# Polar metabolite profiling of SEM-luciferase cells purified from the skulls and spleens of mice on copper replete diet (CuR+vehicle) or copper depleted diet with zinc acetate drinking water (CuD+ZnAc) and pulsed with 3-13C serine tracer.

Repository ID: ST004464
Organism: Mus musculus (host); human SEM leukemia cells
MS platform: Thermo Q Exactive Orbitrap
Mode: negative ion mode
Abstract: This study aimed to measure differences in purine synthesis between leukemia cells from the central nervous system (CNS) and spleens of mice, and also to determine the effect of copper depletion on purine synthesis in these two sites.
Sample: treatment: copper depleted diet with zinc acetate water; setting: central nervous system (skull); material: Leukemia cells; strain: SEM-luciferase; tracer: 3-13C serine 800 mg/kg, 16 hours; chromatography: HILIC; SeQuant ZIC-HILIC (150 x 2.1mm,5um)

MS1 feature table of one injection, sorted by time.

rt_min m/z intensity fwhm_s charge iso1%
1.35 157.052 1.5e6 5 - -
1.35 134.036 1.3e6 5 - -
1.35 130.041 1.1e6 6 - -
1.35 131.036 1.1e6 5 - -
1.35 136.052 1.1e6 5 - -
1.35 173.083 1.1e6 5 - -
1.35 133.052 1.1e6 8 - -
1.35 118.041 9.8e5 5 - -
1.35 122.036 9.5e5 5 - -
1.35 189.079 9.3e5 7 - -
1.35 120.057 8.8e5 5 - -
1.35 198.079 8.7e5 8 - -
1.35 147.068 8.5e5 9 - -
1.35 202.074 8.4e5 11 - -
1.35 162.068 7.9e5 5 - -
1.35 187.063 6.8e5 5 - -
1.35 150.068 6.7e5 5 - -
1.35 144.057 6.0e5 7 - -
1.35 201.078 5.5e5 5 - -
1.35 108.021 5.0e5 9 - -
1.35 185.083 4.9e5 5 - -
1.35 184.063 4.9e5 7 - -
1.35 173.047 4.5e5 5 - -
1.35 124.052 4.2e5 5 - -
1.35 146.073 4.2e5 7 - -
1.35 105.046 4.2e5 5 - -
1.35 121.041 4.0e5 6 - -
1.35 123.057 3.9e5 19 - -
1.35 241.085 3.8e5 8 - -
1.35 119.025 3.6e5 7 - -
1.35 82.041 3.5e5 5 - -
1.35 138.068 3.4e5 5 - -
1.35 125.036 3.0e5 5 - -
1.35 199.062 3.0e5 7 - -
1.35 169.052 2.9e5 9 - -
1.35 215.094 2.8e5 5 - -
1.35 196.063 2.7e5 7 - -
1.35 92.026 2.6e5 9 - -
1.35 110.036 2.6e5 9 - -
1.35 95.025 2.3e5 13 - -
1.35 134.073 2.2e5 8 - -
1.35 151.052 2.2e5 6 - -
1.35 197.083 2.0e5 4 - -
1.35 97.041 2.0e5 11 - -
1.35 127.052 2.0e5 5 - -
1.35 143.036 1.8e5 6 - -
1.35 226.110 1.7e5 6 - -
1.35 177.041 1.6e5 8 - -
1.35 231.089 1.5e5 5 - -
1.35 118.005 1.2e5 58 - -
1.35 243.088 1.2e5 9 - -
1.35 224.057 1.1e5 19 - -
1.35 206.047 9.8e4 69 - -
1.37 400.869 1.5e5 91 - -
1.37 149.098 7.6e4 20 - -
1.39 228.013 3.1e5 8 - -
1.39 125.900 1.6e5 15 - -
1.41 334.897 1.8e5 95 - -
1.41 395.152 8.8e4 83 - -
1.41 207.139 7.2e4 14 - -
1.41 179.072 6.9e4 72 - -
1.43 114.936 2.4e5 15 - -
1.43 82.030 1.5e5 68 - -
1.43 111.057 1.1e5 47 - -
1.43 171.961 1.1e5 70 - -
1.43 281.151 8.6e4 14 - -
1.43 145.087 8.3e4 15 - -
1.43 134.025 6.7e4 47 - -
1.45 100.986 2.0e6 96 - -
1.45 140.978 3.4e5 92 - -
1.45 144.976 2.6e5 77 - -
1.45 138.942 2.1e5 89 - -
1.45 160.950 9.5e4 70 - -
1.45 168.031 7.9e4 36 - -
1.45 229.108 6.4e4 7 - -
1.47 204.914 3.8e5 90 - -
1.47 151.040 1.1e5 67 - -
1.47 327.219 8.7e4 29 - -
1.47 416.843 6.6e4 9 - -
1.47 94.030 6.6e4 12 - -
1.49 244.906 2.2e5 92 - -
1.49 248.582 1.2e5 53 - -
1.49 208.986 7.5e4 15 - -
1.49 223.799 6.9e4 6 - -
1.51 184.968 2.6e5 84 - -
1.51 241.073 1.1e5 44 - -
1.51 127.077 8.5e4 14 - -
1.51 353.327 8.2e4 9 - -
1.51 201.982 6.9e4 11 - -
1.53 122.968 1.0e6 96 - -
1.53 178.934 1.3e5 81 - -
1.53 334.313 9.4e4 44 - -
1.53 298.248 6.9e4 16 - -
1.53 263.129 6.6e4 9 - -
1.53 283.138 6.5e4 21 - -
1.55 228.932 6.2e5 88 - -
1.55 211.134 9.1e4 14 - -
1.55 366.303 7.6e4 29 - -
1.55 185.046 7.1e4 8 - -
1.55 127.040 6.9e4 54 - -
